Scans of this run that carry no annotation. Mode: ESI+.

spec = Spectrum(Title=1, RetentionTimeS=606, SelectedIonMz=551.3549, peaks=[(132.1098, 9.8), (184.0719, 8.4), (229.0723, 7.8), (249.1796, 7.7), (255.1357, 7.8), (297.1657, 10.2), (301.1366, 9.2), (302.1399, 9.3), (330.6768, 7.9), (333.1347, 8.5), (397.1791, 9.0), (413.2094, 9.0), (431.2313, 12.4), (466.5233, 9.0), (490.3298, 8.2), (509.2544, 9.7), (549.3638, 8.0), (551.3553, 100.0)])

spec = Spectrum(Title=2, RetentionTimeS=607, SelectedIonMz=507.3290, peaks=[(101.0447, 9.3), (124.0705, 9.0), (173.1313, 8.8), (211.0635, 8.9), (237.1632, 11.8), (239.0987, 9.9), (295.2112, 8.9), (323.2155, 8.6), (339.2871, 8.6), (353.1931, 12.9), (389.3430, 9.1), (425.2990, 11.5), (449.2174, 11.8), (477.9441, 8.9), (491.2724, 8.9), (504.3333, 9.4), (505.3439, 11.8), (507.3281, 100.0)])

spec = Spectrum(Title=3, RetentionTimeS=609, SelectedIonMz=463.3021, peaks=[(109.0997, 11.8), (111.0422, 11.0), (121.1035, 12.0), (122.0355, 12.4), (122.0706, 12.0), (125.0623, 12.1), (133.1011, 13.7), (147.1184, 11.7), (170.0927, 11.8), (211.0827, 22.2), (223.1694, 13.7), (274.1070, 11.2), (323.2694, 16.5), (339.2297, 11.3), (365.1458, 12.4), (376.2455, 12.1), (427.2857, 11.5), (463.2994, 100.0)])

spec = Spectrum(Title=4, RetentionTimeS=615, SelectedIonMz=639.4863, peaks=[(321.2085, 20.6), (322.2116, 2.8), (323.2566, 5.9), (324.2660, 2.9), (337.1881, 4.0), (337.2290, 4.8), (337.2679, 6.1), (339.2195, 89.3), (340.2231, 19.6), (341.2196, 2.8), (343.2188, 2.6), (357.1295, 2.9), (357.2301, 100.0), (358.2313, 23.5), (359.2369, 4.9), (375.2418, 39.8), (376.2432, 9.4), (639.4852, 19.2)])

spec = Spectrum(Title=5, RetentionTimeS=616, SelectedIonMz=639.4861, peaks=[(311.2517, 3.6), (311.8741, 2.8), (313.2728, 3.1), (321.2089, 20.5), (322.2074, 7.2), (323.2538, 6.6), (339.2204, 60.5), (340.2239, 13.4), (341.1316, 3.2), (341.2140, 4.9), (343.2163, 2.9), (357.2303, 100.0), (357.2921, 3.3), (358.2350, 14.3), (359.2350, 4.2), (375.2408, 40.2), (376.2401, 9.8), (639.4874, 18.6)])

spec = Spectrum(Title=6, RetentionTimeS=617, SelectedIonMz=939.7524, peaks=[(339.2199, 19.3), (340.2241, 4.4), (341.2087, 1.8), (355.2188, 1.0), (357.2313, 33.5), (358.2380, 6.8), (359.2307, 1.6), (375.2410, 13.7), (376.2446, 2.8), (637.4736, 1.3), (638.4657, 1.2), (639.4860, 100.0), (640.4884, 43.7), (641.4892, 9.4), (642.4951, 1.4), (643.4833, 1.1)])

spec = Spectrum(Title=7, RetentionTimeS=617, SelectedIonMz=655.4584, peaks=[(247.2421, 3.7), (261.2186, 4.3), (271.0880, 4.6), (283.2625, 4.4), (335.1695, 11.7), (336.1780, 3.5), (337.1820, 79.2), (338.1859, 19.5), (339.1818, 5.0), (352.2540, 6.2), (353.1945, 6.9), (353.2643, 3.4), (354.1954, 3.9), (355.1922, 100.0), (356.1949, 36.8), (357.1991, 7.9), (373.2001, 9.5), (655.4597, 10.1)])

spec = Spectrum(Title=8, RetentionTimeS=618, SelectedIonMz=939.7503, peaks=[(339.2203, 17.9), (340.2238, 3.4), (343.2188, 2.9), (345.2379, 2.6), (355.2154, 1.4), (357.2310, 35.1), (358.2342, 6.6), (361.2205, 1.3), (375.2417, 14.4), (376.2449, 3.7), (637.4669, 3.5), (638.4822, 1.5), (639.4864, 100.0), (640.4892, 38.0), (640.5605, 1.3), (641.4935, 8.6), (642.4908, 2.6), (643.4759, 1.3)])

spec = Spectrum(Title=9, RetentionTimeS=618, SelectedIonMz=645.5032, peaks=[(196.1069, 4.3), (210.0528, 4.0), (247.2443, 4.1), (265.2543, 4.1), (275.2118, 4.0), (277.2104, 5.4), (302.8347, 4.0), (325.2115, 5.9), (332.1493, 4.3), (343.2187, 11.7), (345.2377, 100.0), (345.3141, 4.0), (346.2397, 16.1), (347.2320, 8.0), (347.2592, 5.8), (361.2248, 6.7), (363.1934, 6.3), (630.4327, 4.4)])

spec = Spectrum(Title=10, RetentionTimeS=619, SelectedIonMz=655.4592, peaks=[(137.1327, 4.5), (189.0073, 7.0), (261.2172, 5.4), (285.0992, 5.6), (299.1121, 4.4), (335.1695, 14.7), (337.1820, 63.7), (338.1842, 14.5), (339.1860, 5.4), (353.1954, 15.1), (354.1933, 5.4), (355.1920, 100.0), (355.2429, 5.0), (356.1940, 28.7), (357.1956, 6.3), (373.1985, 5.3), (375.2463, 4.4), (655.4645, 7.0)])

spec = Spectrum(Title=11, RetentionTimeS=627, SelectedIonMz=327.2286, peaks=[(87.9087, 12.1), (111.1248, 12.1), (112.0824, 11.3), (133.1008, 11.3), (133.9829, 12.3), (135.1184, 11.7), (147.0809, 12.1), (176.0386, 14.6), (186.2180, 12.3), (199.1779, 15.8), (219.0871, 11.7), (237.1201, 12.1), (267.2522, 13.1), (272.2077, 12.3), (285.2655, 13.5), (323.2474, 16.4), (325.2097, 28.7), (327.2305, 100.0)])

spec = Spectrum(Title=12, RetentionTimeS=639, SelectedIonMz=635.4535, peaks=[(166.1774, 16.4), (231.0893, 18.8), (277.1293, 17.3), (321.2380, 69.8), (335.1278, 25.0), (335.2430, 15.5), (337.0945, 20.6), (337.2030, 43.7), (338.2074, 23.1), (339.2522, 21.7), (355.2166, 100.0), (357.2121, 16.8), (371.1902, 16.6), (373.2231, 49.4), (381.7592, 15.7), (439.3128, 16.8), (558.0535, 17.3), (635.4587, 20.8)])

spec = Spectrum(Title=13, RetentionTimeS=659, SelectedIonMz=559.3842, peaks=[(133.1001, 17.7), (137.1313, 25.4), (147.1136, 18.8), (161.1344, 17.5), (165.1619, 18.6), (189.1607, 15.1), (263.2383, 39.1), (333.1553, 31.3), (334.1683, 14.9), (335.1676, 100.0), (336.1671, 44.9), (337.2747, 24.5), (347.2651, 15.1), (391.1928, 19.1), (409.2059, 23.0), (411.2088, 14.3), (557.3798, 19.3), (559.3843, 17.4)])

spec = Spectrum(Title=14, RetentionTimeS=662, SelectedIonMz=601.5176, peaks=[(131.0042, 12.0), (144.0807, 12.3), (169.1064, 11.8), (175.1459, 12.0), (229.0725, 12.7), (299.1398, 31.8), (305.2438, 15.8), (319.1947, 16.4), (319.2592, 16.0), (321.2315, 23.0), (329.9581, 11.8), (335.1629, 12.0), (336.1685, 12.0), (338.2126, 22.6), (377.2596, 13.8), (394.2633, 13.2), (514.4586, 13.2), (601.5159, 100.0)])

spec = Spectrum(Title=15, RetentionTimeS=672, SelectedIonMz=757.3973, peaks=[(148.0068, 11.0), (167.0291, 16.6), (225.1214, 9.8), (267.1224, 10.1), (305.1673, 10.5), (322.9583, 9.4), (328.7639, 10.0), (339.1409, 29.1), (357.1550, 27.3), (358.1508, 12.4), (441.2490, 21.1), (491.0257, 10.3), (511.0511, 11.6), (513.2193, 9.4), (544.7748, 10.0), (560.1549, 10.1), (755.4438, 16.8), (757.3948, 100.0)])

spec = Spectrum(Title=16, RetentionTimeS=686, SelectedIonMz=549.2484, peaks=[(121.0645, 10.5), (236.1052, 9.0), (252.2042, 10.0), (297.1988, 13.9), (301.1561, 9.1), (312.2815, 8.7), (319.1225, 8.9), (329.2074, 9.0), (338.2965, 10.4), (370.2086, 9.4), (419.1642, 9.0), (421.2316, 9.1), (462.2226, 12.6), (521.2504, 65.4), (522.2537, 12.2), (523.2620, 8.7), (547.3992, 10.1), (549.2496, 100.0)])

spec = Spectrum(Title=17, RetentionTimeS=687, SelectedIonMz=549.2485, peaks=[(149.1008, 9.4), (151.0757, 9.9), (175.1538, 10.0), (182.0496, 9.7), (240.1634, 10.7), (253.1553, 11.5), (279.2083, 13.4), (339.2236, 9.4), (421.2383, 15.8), (433.1877, 10.0), (451.0816, 9.5), (478.2806, 16.5), (503.2516, 20.8), (521.2509, 19.7), (522.2624, 17.9), (523.2510, 10.0), (524.3460, 10.5), (549.2457, 100.0)])

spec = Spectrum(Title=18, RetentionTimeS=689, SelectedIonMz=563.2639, peaks=[(121.0995, 10.9), (130.0866, 10.9), (201.9791, 10.9), (218.1204, 13.3), (233.0699, 10.8), (235.0283, 10.6), (235.1259, 11.5), (237.0806, 10.4), (275.9429, 10.4), (299.1897, 10.2), (307.0906, 10.4), (315.1721, 12.4), (333.2338, 10.4), (490.2112, 11.3), (526.3249, 10.4), (548.2368, 10.9), (561.4061, 15.3), (563.2690, 100.0)])

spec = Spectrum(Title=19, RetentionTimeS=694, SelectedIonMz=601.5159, peaks=[(135.0781, 8.8), (175.1115, 8.5), (234.0236, 9.1), (251.1823, 9.6), (286.1055, 8.5), (295.2030, 8.9), (301.1392, 15.0), (305.2383, 14.2), (319.2548, 11.6), (321.2404, 12.5), (339.2930, 9.8), (352.2460, 8.7), (363.1024, 8.5), (373.2398, 8.7), (411.2134, 10.4), (481.8672, 8.8), (501.9429, 9.5), (601.5147, 100.0)])

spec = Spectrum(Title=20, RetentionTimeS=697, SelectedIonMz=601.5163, peaks=[(140.0626, 9.0), (171.1182, 7.1), (186.0786, 6.6), (223.1515, 6.5), (237.9200, 6.5), (247.1226, 6.8), (247.1632, 9.6), (319.2044, 9.2), (319.2582, 8.0), (320.2600, 11.1), (327.2279, 7.4), (329.2003, 8.0), (362.3154, 7.1), (375.8484, 8.2), (421.2670, 6.8), (510.2743, 6.8), (564.2934, 6.8), (601.5157, 100.0)])

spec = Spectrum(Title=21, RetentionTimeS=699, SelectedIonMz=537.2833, peaks=[(139.0528, 10.7), (159.1204, 14.5), (188.0113, 11.2), (226.9384, 12.8), (228.1618, 12.8), (242.0678, 10.5), (255.0342, 11.5), (331.2639, 11.8), (338.8781, 11.6), (339.2177, 13.0), (347.1130, 13.1), (407.2222, 13.1), (427.2443, 11.2), (437.2697, 26.5), (509.2895, 37.8), (510.2908, 24.8), (535.3882, 13.1), (537.2865, 100.0)])

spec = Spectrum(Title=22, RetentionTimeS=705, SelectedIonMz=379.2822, peaks=[(107.0887, 9.3), (121.0295, 10.3), (131.0011, 8.1), (165.0213, 9.0), (209.0859, 9.1), (218.0704, 8.2), (242.0553, 9.1), (312.0321, 9.1), (322.1969, 10.6), (322.2118, 8.1), (334.1545, 8.7), (337.1828, 9.4), (338.2233, 12.6), (339.2215, 11.0), (340.2219, 13.5), (341.2091, 10.4), (341.2458, 8.4), (379.2794, 100.0)])

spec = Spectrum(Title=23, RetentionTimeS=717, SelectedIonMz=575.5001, peaks=[(135.1128, 16.8), (137.0909, 15.5), (140.0672, 12.8), (153.1300, 16.8), (215.0197, 13.5), (247.2380, 34.2), (271.1072, 21.2), (301.1367, 15.7), (327.0219, 14.3), (335.1743, 16.6), (361.2793, 13.7), (363.4474, 15.7), (373.2401, 13.7), (432.0567, 13.0), (455.0883, 13.0), (512.3821, 12.8), (573.8335, 14.1), (575.5015, 100.0)])

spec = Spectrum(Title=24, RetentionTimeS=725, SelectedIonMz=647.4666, peaks=[(149.1299, 8.1), (153.0218, 9.5), (158.9574, 8.6), (227.0702, 9.2), (299.1312, 9.3), (327.2218, 9.5), (328.2272, 7.8), (335.2143, 8.9), (339.0830, 7.8), (343.2060, 8.4), (349.2680, 9.9), (352.2723, 7.8), (373.1287, 7.7), (403.3553, 8.8), (433.8268, 8.2), (458.3040, 9.9), (476.0861, 8.5), (647.4678, 100.0)])

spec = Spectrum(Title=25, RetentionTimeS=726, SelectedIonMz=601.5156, peaks=[(124.0750, 5.7), (140.0685, 13.7), (145.1061, 5.7), (153.0538, 6.4), (157.0959, 5.5), (254.1144, 6.5), (292.0537, 5.7), (304.1923, 6.3), (305.2386, 7.8), (319.2576, 11.1), (330.7600, 6.2), (357.2328, 5.2), (373.2323, 5.9), (379.2818, 5.2), (524.2338, 5.7), (542.9484, 5.4), (586.6846, 6.3), (601.5161, 100.0)])

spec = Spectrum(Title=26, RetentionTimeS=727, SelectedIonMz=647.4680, peaks=[(123.1137, 10.7), (128.0721, 13.4), (173.0764, 10.7), (189.0539, 10.9), (263.0383, 9.9), (268.0556, 10.2), (269.1046, 11.0), (280.1157, 9.5), (289.2478, 9.7), (347.1908, 10.0), (351.2491, 12.9), (364.3498, 11.7), (379.2818, 11.4), (410.2146, 9.9), (512.9581, 11.0), (562.8680, 10.4), (615.2374, 10.5), (647.4692, 100.0)])

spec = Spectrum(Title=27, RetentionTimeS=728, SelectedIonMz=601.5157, peaks=[(93.9082, 7.7), (137.0954, 5.8), (168.0017, 5.9), (183.1238, 5.9), (187.1509, 7.2), (271.0808, 6.2), (289.2139, 5.9), (305.2451, 11.6), (319.2591, 15.0), (323.2619, 6.0), (326.2278, 6.1), (369.1689, 5.8), (431.1933, 6.8), (462.2484, 7.0), (490.1537, 5.9), (514.8099, 5.9), (524.6022, 6.0), (601.5148, 100.0)])

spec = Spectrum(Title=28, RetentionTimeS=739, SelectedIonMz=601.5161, peaks=[(110.9741, 2.0), (221.1458, 1.9), (238.0487, 2.2), (299.1397, 3.1), (301.2101, 5.9), (302.2091, 2.9), (305.2451, 8.9), (315.1308, 3.7), (319.2599, 15.6), (319.9031, 2.0), (320.2653, 3.3), (343.2191, 4.6), (345.2409, 5.7), (369.1424, 2.1), (371.1616, 2.1), (458.1338, 1.9), (599.3826, 2.4), (601.5159, 100.0)])

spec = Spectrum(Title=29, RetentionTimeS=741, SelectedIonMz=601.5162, peaks=[(95.0870, 1.4), (123.0432, 1.4), (301.2138, 2.6), (305.2442, 3.2), (306.2405, 2.2), (310.8711, 1.6), (315.1276, 2.0), (319.2621, 9.0), (320.2628, 5.3), (324.9475, 1.5), (327.2332, 2.0), (343.2195, 4.5), (344.2206, 2.5), (420.8385, 1.5), (480.2795, 1.4), (483.8419, 1.5), (599.4117, 1.5), (601.5154, 100.0)])

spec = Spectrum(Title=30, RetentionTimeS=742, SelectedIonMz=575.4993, peaks=[(97.1023, 8.9), (107.0838, 9.5), (125.1028, 8.4), (135.1153, 8.5), (182.1595, 10.8), (213.1206, 13.0), (241.2150, 9.6), (247.2429, 13.0), (265.2542, 12.5), (297.2799, 9.5), (301.1423, 8.7), (319.2603, 22.2), (320.2672, 9.2), (337.1446, 9.6), (351.2881, 12.7), (355.3419, 10.0), (573.4152, 8.5), (575.4998, 100.0)])

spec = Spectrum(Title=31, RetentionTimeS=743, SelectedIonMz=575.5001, peaks=[(147.1195, 7.4), (153.1360, 7.3), (163.1508, 11.2), (181.1548, 7.6), (191.1807, 10.5), (233.0759, 7.0), (239.1079, 7.1), (247.2396, 28.4), (261.0497, 7.0), (265.2527, 13.0), (277.2685, 7.6), (301.1377, 9.1), (301.2112, 9.9), (319.2599, 17.2), (335.1668, 7.0), (382.8827, 7.1), (435.1235, 6.9), (575.4986, 100.0)])

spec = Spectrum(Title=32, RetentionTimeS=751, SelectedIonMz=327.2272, peaks=[(88.0709, 9.1), (107.0825, 15.8), (121.0994, 8.4), (124.0859, 10.0), (132.0846, 10.4), (136.1335, 8.7), (139.1066, 7.9), (146.9989, 8.6), (149.1319, 8.3), (177.1639, 8.6), (198.9872, 7.6), (215.8831, 14.7), (216.8802, 9.1), (230.1415, 9.3), (247.2535, 9.4), (251.0247, 8.6), (325.2097, 17.0), (327.2272, 100.0)])

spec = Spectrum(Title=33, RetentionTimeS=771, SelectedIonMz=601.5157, peaks=[(161.0998, 1.3), (190.9037, 1.3), (195.1394, 1.4), (300.2873, 1.2), (305.2469, 8.7), (311.2741, 1.3), (319.2606, 14.2), (320.2644, 1.9), (321.2767, 1.3), (327.2253, 1.4), (330.1204, 1.2), (383.2019, 1.4), (399.3609, 1.4), (407.9430, 1.4), (447.1637, 1.6), (594.0594, 1.3), (599.4493, 1.4), (601.5153, 100.0)])

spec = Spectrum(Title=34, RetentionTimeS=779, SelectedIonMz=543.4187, peaks=[(97.0980, 10.5), (129.1113, 9.0), (176.0335, 10.9), (182.8927, 10.2), (200.8563, 9.9), (227.0582, 8.5), (313.8111, 8.8), (319.0444, 9.4), (347.2945, 8.8), (354.0504, 10.7), (364.7028, 8.5), (394.7349, 9.2), (433.1191, 9.4), (525.3904, 9.5), (539.2540, 8.7), (541.3331, 12.1), (541.3957, 10.0), (543.4163, 100.0)])

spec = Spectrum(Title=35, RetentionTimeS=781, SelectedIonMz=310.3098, peaks=[(96.0489, 10.8), (98.1053, 10.4), (117.0674, 10.6), (121.0953, 11.6), (126.0936, 9.3), (143.0923, 12.5), (144.9530, 9.6), (149.0232, 12.4), (173.1132, 8.8), (175.0381, 10.1), (177.1721, 11.3), (187.1512, 10.8), (197.0435, 9.3), (204.9734, 10.6), (205.9935, 10.9), (233.0185, 9.2), (283.2585, 9.6), (310.3087, 100.0)])

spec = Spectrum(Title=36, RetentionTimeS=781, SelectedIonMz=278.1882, peaks=[(105.0715, 12.4), (119.9736, 11.3), (133.0919, 12.2), (147.1148, 12.0), (148.0276, 14.5), (149.0233, 100.0), (150.0239, 17.4), (151.9468, 12.0), (178.0755, 11.7), (179.0769, 11.5), (191.0915, 15.5), (205.1015, 21.8), (219.1522, 13.8), (221.1212, 13.4), (234.1257, 12.4), (240.1420, 11.5), (248.1373, 13.2), (278.1908, 21.3)])

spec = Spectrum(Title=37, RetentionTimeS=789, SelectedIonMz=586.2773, peaks=[(211.0851, 3.2), (213.1001, 4.2), (227.1182, 7.1), (269.1035, 2.7), (271.1116, 2.7), (271.1424, 4.3), (286.1290, 23.4), (287.1333, 6.4), (288.1462, 10.2), (289.1486, 3.0), (297.1235, 4.3), (298.1267, 2.6), (299.1387, 100.0), (300.1414, 27.7), (301.1538, 43.8), (302.1566, 8.2), (583.2482, 3.1), (584.2621, 4.1)])

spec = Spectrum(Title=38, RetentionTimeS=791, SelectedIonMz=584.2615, peaks=[(213.1020, 4.1), (227.1194, 7.7), (258.1002, 3.2), (266.2552, 4.1), (269.1086, 4.5), (271.1429, 3.5), (286.1307, 22.0), (287.1324, 4.5), (288.1450, 8.5), (289.1486, 3.4), (297.1210, 9.4), (298.1264, 3.2), (298.2814, 3.4), (299.1383, 100.0), (300.1422, 17.0), (301.1543, 27.4), (525.2544, 3.3), (584.2607, 5.3)])

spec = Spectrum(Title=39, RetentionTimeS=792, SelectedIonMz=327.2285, peaks=[(106.0689, 6.7), (139.9778, 6.9), (171.1207, 7.5), (172.1684, 7.1), (193.2033, 6.6), (194.8663, 7.1), (201.1804, 7.1), (217.8826, 7.0), (221.8734, 7.0), (233.9182, 14.2), (256.2617, 39.8), (257.2605, 8.5), (280.2953, 6.7), (284.1455, 7.1), (285.2815, 12.1), (286.2839, 7.9), (325.2125, 20.2), (327.2277, 100.0)])

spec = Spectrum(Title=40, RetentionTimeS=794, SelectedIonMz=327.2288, peaks=[(97.0665, 7.8), (105.0682, 7.9), (107.0868, 9.1), (121.0296, 8.0), (146.0679, 7.8), (153.1325, 8.3), (156.0761, 8.6), (165.1159, 9.9), (212.8799, 7.8), (215.0635, 9.5), (225.1335, 8.3), (233.9017, 7.5), (243.8815, 9.4), (257.2664, 12.3), (267.2590, 7.5), (275.8506, 10.0), (325.2196, 17.5), (327.2306, 100.0)])

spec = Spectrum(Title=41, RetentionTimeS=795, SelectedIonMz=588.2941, peaks=[(273.1229, 3.0), (273.1592, 2.0), (288.1465, 20.5), (289.1494, 4.3), (299.1384, 6.5), (300.1418, 2.2), (301.1546, 100.0), (302.1578, 17.2), (303.1613, 2.4), (464.2147, 1.2), (515.2641, 1.2), (588.2919, 3.4)])

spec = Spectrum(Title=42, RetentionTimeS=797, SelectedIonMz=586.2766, peaks=[(229.1326, 1.1), (259.1443, 1.1), (273.1229, 3.9), (273.1598, 2.6), (285.1234, 1.1), (286.1319, 1.2), (288.1459, 26.0), (289.1497, 3.6), (299.1381, 7.3), (300.1433, 1.5), (301.1542, 100.0), (302.1574, 15.3), (464.2180, 1.3), (515.2666, 1.8), (586.2785, 1.2)])

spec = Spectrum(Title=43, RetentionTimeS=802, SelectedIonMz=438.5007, peaks=[(95.0850, 9.7), (134.0659, 7.6), (134.1442, 7.2), (140.9815, 7.5), (158.0916, 8.0), (164.9243, 8.9), (167.0165, 8.3), (185.0144, 9.1), (220.0210, 9.2), (263.9386, 7.3), (269.2220, 7.8), (270.3105, 9.0), (277.3117, 7.6), (313.1658, 7.5), (323.1620, 8.0), (435.3257, 10.2), (436.3293, 8.5), (438.5019, 100.0)])

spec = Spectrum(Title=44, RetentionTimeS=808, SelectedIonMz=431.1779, peaks=[(117.9594, 7.9), (151.0752, 11.7), (163.1600, 6.2), (164.0839, 9.5), (185.0090, 6.5), (188.0822, 6.5), (190.9948, 6.3), (191.1066, 15.6), (202.8700, 6.9), (204.9961, 6.0), (264.1549, 6.0), (346.9575, 6.3), (402.1346, 6.4), (415.0924, 6.1), (416.1575, 10.9), (429.1466, 8.6), (429.3248, 7.3), (431.1773, 100.0)])

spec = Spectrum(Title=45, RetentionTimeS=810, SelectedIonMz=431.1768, peaks=[(69.9849, 5.6), (147.9163, 7.5), (148.0807, 6.5), (149.0595, 6.1), (151.0766, 6.0), (164.9882, 6.5), (170.0070, 6.4), (191.1038, 13.1), (203.1079, 5.8), (217.1000, 6.1), (351.2620, 6.0), (393.3027, 8.3), (401.1174, 6.1), (415.1496, 7.0), (416.1503, 12.5), (416.2474, 5.7), (429.3128, 10.5), (431.1779, 100.0)])

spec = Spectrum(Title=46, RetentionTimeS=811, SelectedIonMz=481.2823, peaks=[(110.1005, 8.5), (125.1334, 8.5), (137.0629, 11.9), (169.1012, 8.4), (185.0171, 8.4), (269.1340, 9.9), (289.0282, 8.4), (295.1703, 9.6), (333.1431, 9.1), (345.2454, 10.2), (356.2230, 8.4), (359.2068, 9.0), (368.9897, 9.6), (377.1519, 9.6), (478.3385, 12.4), (479.2898, 8.4), (479.3372, 10.2), (481.2834, 100.0)])

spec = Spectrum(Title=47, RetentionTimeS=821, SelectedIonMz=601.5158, peaks=[(109.1058, 2.0), (121.1017, 2.5), (182.0013, 2.3), (250.2476, 2.0), (295.1214, 2.2), (301.9292, 1.9), (305.2450, 9.3), (319.2592, 8.8), (320.2639, 4.7), (324.2097, 2.0), (373.2361, 2.2), (476.8757, 2.1), (478.9615, 2.5), (524.4522, 2.0), (562.5473, 2.3), (599.1575, 2.0), (599.5804, 2.0), (601.5147, 100.0)])

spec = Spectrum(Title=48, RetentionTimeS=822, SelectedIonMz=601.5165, peaks=[(148.1169, 1.4), (181.1013, 1.9), (184.8873, 1.6), (223.1395, 1.4), (229.0465, 1.5), (265.2479, 1.7), (278.2823, 1.6), (281.1069, 1.5), (297.0343, 1.7), (305.2427, 8.5), (305.3200, 1.6), (319.2615, 12.9), (350.2307, 1.5), (418.4726, 1.6), (435.9781, 1.5), (461.2405, 1.6), (492.4802, 1.5), (601.5163, 100.0)])

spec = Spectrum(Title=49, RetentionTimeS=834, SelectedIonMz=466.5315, peaks=[(133.1010, 11.2), (139.9991, 8.8), (169.2150, 8.8), (185.0093, 10.1), (187.0179, 8.8), (214.2545, 10.9), (215.0460, 9.3), (215.0693, 12.5), (232.1033, 9.3), (245.0677, 10.5), (264.1001, 9.6), (315.2286, 8.9), (376.7545, 10.1), (379.2007, 10.4), (423.2684, 9.1), (449.2429, 8.9), (464.4026, 9.1), (466.5356, 100.0)])

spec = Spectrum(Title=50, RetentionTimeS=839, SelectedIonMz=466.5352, peaks=[(158.9650, 11.7), (162.9063, 13.0), (168.0714, 12.2), (183.0325, 13.2), (189.0157, 12.6), (191.1038, 13.6), (194.0055, 13.9), (245.0785, 11.9), (270.3190, 16.2), (298.8743, 12.4), (300.0844, 11.7), (351.2844, 13.4), (381.1929, 12.6), (397.2471, 13.4), (419.3679, 12.2), (427.4047, 11.7), (464.3109, 23.0), (466.5336, 100.0)])

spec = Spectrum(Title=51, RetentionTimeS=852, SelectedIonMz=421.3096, peaks=[(123.0807, 9.5), (147.0087, 8.8), (154.0218, 10.9), (158.9910, 9.1), (167.1476, 8.8), (171.9982, 9.1), (173.0092, 15.5), (174.9904, 10.0), (201.0142, 10.2), (262.0303, 9.6), (309.1878, 25.0), (341.2025, 14.4), (359.1968, 9.3), (365.2483, 35.3), (366.2416, 11.7), (373.2401, 8.8), (419.2767, 9.2), (421.3073, 100.0)])

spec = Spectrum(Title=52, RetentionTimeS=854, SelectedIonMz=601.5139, peaks=[(136.0387, 13.0), (151.9492, 14.3), (173.0922, 11.3), (190.8951, 11.6), (193.0874, 11.3), (278.2460, 11.8), (316.1929, 15.1), (327.2144, 15.1), (328.9407, 12.0), (365.2004, 15.8), (432.2345, 12.2), (445.1446, 12.4), (476.3075, 12.4), (489.2657, 12.8), (526.5577, 12.6), (554.1777, 12.2), (599.4765, 29.4), (601.5134, 100.0)])

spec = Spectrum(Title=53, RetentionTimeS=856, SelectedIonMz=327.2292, peaks=[(115.9646, 13.5), (116.9697, 10.1), (165.1109, 8.5), (192.8742, 8.5), (214.8771, 7.7), (215.8892, 16.2), (220.8677, 8.1), (220.9066, 8.3), (230.8656, 13.3), (232.8716, 9.0), (233.9087, 10.9), (234.8975, 8.7), (235.8956, 20.9), (238.8785, 7.7), (243.8839, 8.2), (261.8994, 10.6), (325.2094, 15.4), (327.2276, 100.0)])

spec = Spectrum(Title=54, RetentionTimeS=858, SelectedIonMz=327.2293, peaks=[(116.9710, 6.8), (186.2223, 9.4), (192.8725, 8.8), (210.8814, 7.2), (215.8898, 7.4), (217.8848, 7.9), (220.8671, 15.6), (222.8646, 5.9), (230.8753, 7.1), (233.8950, 5.4), (234.9056, 6.9), (235.8967, 9.8), (238.8777, 5.8), (251.9104, 4.9), (262.9191, 4.2), (298.0391, 4.4), (325.2128, 9.5), (327.2290, 100.0)])

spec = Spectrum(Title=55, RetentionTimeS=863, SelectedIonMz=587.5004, peaks=[(141.9911, 6.9), (151.0344, 8.7), (175.0380, 10.4), (177.1085, 6.9), (191.1780, 7.1), (224.0461, 9.1), (251.1888, 7.6), (284.8128, 6.9), (287.9613, 9.1), (305.2438, 12.9), (343.1635, 10.9), (375.1896, 8.0), (387.1615, 7.1), (448.2070, 7.9), (470.8311, 8.0), (585.3423, 11.8), (585.3904, 7.1), (587.4980, 100.0)])

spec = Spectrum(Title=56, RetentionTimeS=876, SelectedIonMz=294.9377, peaks=[(105.0722, 12.8), (115.9637, 100.0), (117.9596, 66.6), (118.9654, 9.6), (119.9552, 20.9), (120.9552, 13.9), (126.9566, 12.5), (133.9870, 10.3), (150.1024, 10.1), (158.1290, 13.0), (172.0294, 9.8), (211.9458, 40.7), (229.9534, 30.3), (247.9659, 25.5), (249.9614, 14.6), (252.1537, 9.8), (254.1334, 10.1), (254.1620, 9.8)])

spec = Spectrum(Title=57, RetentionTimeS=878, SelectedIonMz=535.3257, peaks=[(137.9931, 14.1), (262.1753, 13.5), (278.8764, 15.5), (291.8046, 15.9), (311.8289, 15.2), (318.7896, 24.9), (333.6805, 15.0), (334.8097, 15.0), (336.8017, 15.7), (337.8074, 38.1), (339.0211, 14.4), (354.8073, 14.6), (361.7945, 18.2), (371.1542, 13.9), (381.8035, 27.1), (408.7857, 16.1), (453.7847, 20.0), (535.3248, 100.0)])

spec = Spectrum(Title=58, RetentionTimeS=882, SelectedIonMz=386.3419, peaks=[(48.0435, 10.1), (111.1228, 11.3), (114.0906, 9.3), (146.0991, 8.0), (158.9625, 10.4), (167.1424, 13.6), (176.9869, 10.8), (181.9531, 9.6), (202.0583, 10.4), (271.0713, 8.6), (287.2097, 8.8), (296.3258, 8.6), (301.1547, 8.0), (327.2187, 9.2), (329.1571, 11.4), (341.1654, 8.0), (384.3312, 8.0), (386.3412, 100.0)])

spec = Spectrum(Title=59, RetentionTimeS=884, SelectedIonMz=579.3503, peaks=[(135.0320, 10.1), (142.9401, 10.1), (271.0909, 9.4), (298.2244, 12.2), (298.2862, 9.6), (328.9875, 9.6), (342.8968, 12.9), (349.2087, 9.9), (367.1478, 9.9), (373.2133, 13.4), (405.2138, 9.6), (413.0822, 10.3), (424.2668, 9.8), (463.1509, 11.2), (472.1476, 10.3), (558.0965, 10.1), (577.4199, 10.8), (579.3531, 100.0)])

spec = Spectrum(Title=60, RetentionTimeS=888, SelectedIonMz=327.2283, peaks=[(115.9632, 8.1), (117.9589, 6.7), (158.9643, 8.4), (210.8868, 8.8), (215.8881, 12.4), (217.8855, 6.3), (220.8691, 14.4), (222.8655, 10.2), (230.8682, 6.2), (233.9001, 15.3), (235.8946, 8.3), (238.8789, 6.1), (243.8818, 7.3), (245.8785, 8.3), (261.8901, 11.1), (279.1218, 7.8), (325.2119, 15.2), (327.2293, 100.0)])

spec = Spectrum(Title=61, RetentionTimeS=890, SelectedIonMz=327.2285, peaks=[(115.9616, 8.2), (116.9717, 7.4), (187.2267, 7.5), (191.0268, 9.1), (192.8703, 13.8), (194.8737, 6.2), (202.8663, 7.6), (203.8849, 9.0), (210.8814, 12.7), (215.8904, 8.0), (220.8704, 7.0), (222.8620, 12.0), (230.8723, 10.2), (235.8932, 6.9), (243.8829, 7.4), (245.8795, 13.0), (325.2104, 18.6), (327.2287, 100.0)])

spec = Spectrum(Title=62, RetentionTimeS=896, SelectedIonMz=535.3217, peaks=[(163.9710, 12.2), (190.0336, 10.3), (235.0679, 9.3), (253.2912, 10.4), (336.8054, 13.6), (343.8359, 12.7), (346.9908, 9.5), (381.7945, 13.0), (400.1400, 9.5), (401.1426, 9.8), (410.7865, 9.9), (424.7990, 13.0), (426.8023, 9.5), (451.7803, 10.3), (453.7890, 10.6), (495.1261, 11.2), (533.3861, 10.1), (535.3203, 100.0)])

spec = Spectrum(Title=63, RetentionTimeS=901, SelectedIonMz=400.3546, peaks=[(116.0734, 6.3), (143.0824, 6.3), (161.1373, 6.8), (172.1296, 8.6), (191.9947, 6.8), (199.0767, 6.6), (213.0766, 7.6), (247.9226, 7.5), (266.1936, 6.5), (284.2586, 16.1), (285.2249, 6.8), (288.0417, 8.1), (307.9928, 9.1), (318.8486, 6.6), (397.9752, 6.8), (398.2870, 6.9), (398.3425, 6.6), (400.3560, 100.0)])

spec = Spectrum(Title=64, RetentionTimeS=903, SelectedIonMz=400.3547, peaks=[(101.0206, 13.1), (110.0128, 13.8), (115.9673, 11.5), (117.0607, 10.4), (118.9652, 11.5), (172.1302, 23.4), (185.1385, 11.1), (190.9744, 11.5), (223.1630, 11.3), (233.0728, 19.5), (241.0079, 10.9), (267.1124, 12.0), (284.2573, 14.3), (342.7564, 10.9), (354.1397, 11.1), (362.9469, 11.3), (398.2359, 18.4), (400.3587, 100.0)])

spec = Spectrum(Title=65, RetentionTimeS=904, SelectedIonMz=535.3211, peaks=[(124.0881, 11.0), (165.0748, 11.6), (173.0710, 10.1), (184.8925, 10.4), (307.8173, 11.0), (310.1386, 10.4), (312.9630, 11.6), (318.7946, 18.5), (320.7897, 16.1), (336.7998, 13.4), (342.1936, 10.8), (404.9572, 10.3), (453.7883, 16.1), (471.8014, 14.2), (473.3051, 12.3), (489.8023, 11.1), (533.3337, 13.9), (535.3231, 100.0)])

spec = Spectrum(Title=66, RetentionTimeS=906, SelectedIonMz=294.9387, peaks=[(93.9834, 8.3), (102.1326, 10.8), (115.9643, 100.0), (117.9590, 61.0), (118.9613, 10.5), (119.9559, 24.2), (122.9638, 10.0), (133.9772, 11.1), (143.9590, 9.2), (158.9619, 8.8), (177.1217, 8.0), (195.9650, 10.5), (197.9596, 8.7), (213.9367, 16.1), (229.8402, 8.8), (229.9538, 22.6), (269.1926, 8.1), (293.2370, 9.2)])

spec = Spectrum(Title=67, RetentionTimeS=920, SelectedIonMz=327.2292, peaks=[(115.9653, 14.6), (116.9715, 12.9), (174.8618, 13.6), (210.8846, 19.8), (212.8795, 18.2), (215.8876, 14.8), (222.8735, 12.5), (228.8914, 21.1), (230.8640, 12.1), (233.8974, 20.6), (235.8960, 24.0), (238.8808, 23.5), (246.8846, 12.7), (247.8825, 10.4), (261.8941, 12.2), (281.9028, 12.7), (325.2115, 17.5), (327.2288, 100.0)])

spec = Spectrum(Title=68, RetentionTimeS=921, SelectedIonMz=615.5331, peaks=[(209.0200, 8.0), (213.0336, 9.0), (218.9991, 7.5), (281.0481, 7.0), (287.9580, 6.2), (304.7578, 6.5), (309.0025, 8.0), (329.1209, 8.5), (332.9690, 8.0), (333.2693, 6.9), (343.0735, 7.8), (345.2159, 8.8), (370.2623, 8.5), (371.2881, 7.3), (490.2289, 7.8), (587.3447, 6.9), (612.4847, 7.7), (615.5281, 100.0)])

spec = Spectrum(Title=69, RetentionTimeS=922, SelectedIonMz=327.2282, peaks=[(115.9626, 10.1), (153.8983, 9.4), (192.8727, 10.7), (202.8659, 18.0), (210.8875, 18.4), (215.8871, 17.5), (217.8865, 12.4), (221.8667, 8.9), (228.8928, 14.5), (230.8642, 16.6), (233.8991, 25.6), (235.8925, 20.0), (238.8772, 12.8), (240.8716, 9.4), (243.8890, 19.1), (251.9087, 9.6), (325.2107, 24.8), (327.2294, 100.0)])

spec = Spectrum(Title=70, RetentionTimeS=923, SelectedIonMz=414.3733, peaks=[(116.0522, 7.5), (148.1193, 5.3), (174.9879, 11.5), (175.1510, 7.2), (184.8872, 5.9), (230.0149, 6.6), (239.9754, 7.6), (277.1824, 6.0), (300.3252, 6.9), (309.0966, 6.3), (328.2342, 5.5), (329.1640, 6.2), (370.1243, 5.4), (394.6715, 6.3), (412.1613, 5.5), (412.2177, 5.8), (412.4801, 10.4), (414.3720, 100.0)])

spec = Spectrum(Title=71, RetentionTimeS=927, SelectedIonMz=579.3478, peaks=[(108.9582, 13.9), (156.0410, 9.7), (158.9697, 15.0), (175.0350, 10.3), (200.0989, 10.5), (245.0578, 11.8), (271.1555, 14.3), (271.2441, 9.7), (299.0515, 10.8), (310.9787, 9.7), (327.2246, 13.3), (355.2063, 9.5), (373.2432, 10.8), (425.1342, 10.5), (443.1369, 11.6), (535.2676, 11.0), (577.3422, 16.9), (579.3469, 100.0)])

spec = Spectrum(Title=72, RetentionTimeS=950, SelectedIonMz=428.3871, peaks=[(109.8524, 6.8), (134.9857, 8.1), (140.9980, 6.8), (158.9632, 8.9), (170.9985, 6.5), (184.9738, 7.3), (186.0538, 8.2), (197.1856, 7.0), (207.0674, 6.8), (239.0280, 6.6), (293.2133, 7.4), (294.1533, 6.9), (317.1229, 6.6), (347.0141, 8.9), (380.3044, 6.8), (381.2586, 7.5), (385.1848, 6.6), (428.3868, 100.0)])

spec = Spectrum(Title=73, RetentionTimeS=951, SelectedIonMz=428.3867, peaks=[(95.0541, 6.9), (131.0019, 8.2), (136.0897, 7.8), (142.9592, 6.9), (158.9617, 13.5), (169.0935, 7.2), (185.0118, 13.1), (210.0847, 7.2), (236.0321, 7.1), (241.0824, 7.5), (294.9485, 6.8), (315.1885, 7.3), (347.0153, 8.1), (362.2057, 7.2), (383.1797, 6.7), (383.2176, 8.4), (411.3026, 6.7), (428.3872, 100.0)])

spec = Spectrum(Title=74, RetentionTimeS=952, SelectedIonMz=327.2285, peaks=[(133.9701, 6.4), (202.8649, 8.5), (210.8857, 9.2), (215.8880, 18.1), (217.8834, 10.1), (220.8679, 8.9), (222.8593, 9.9), (228.8964, 14.4), (230.8912, 6.9), (233.8980, 23.6), (234.9071, 6.5), (235.8938, 20.8), (245.0330, 7.7), (245.8804, 6.8), (251.9087, 8.4), (261.8976, 7.0), (325.2142, 14.5), (327.2277, 100.0)])

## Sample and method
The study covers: Homo sapiens, Rattus norvegicus
Mass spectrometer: maXis
Preparation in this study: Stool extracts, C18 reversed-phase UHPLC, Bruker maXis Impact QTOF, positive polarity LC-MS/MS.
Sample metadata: method: C18 RP-UHPLC, positive mode, Bruker maXis Impact; material: stool
Data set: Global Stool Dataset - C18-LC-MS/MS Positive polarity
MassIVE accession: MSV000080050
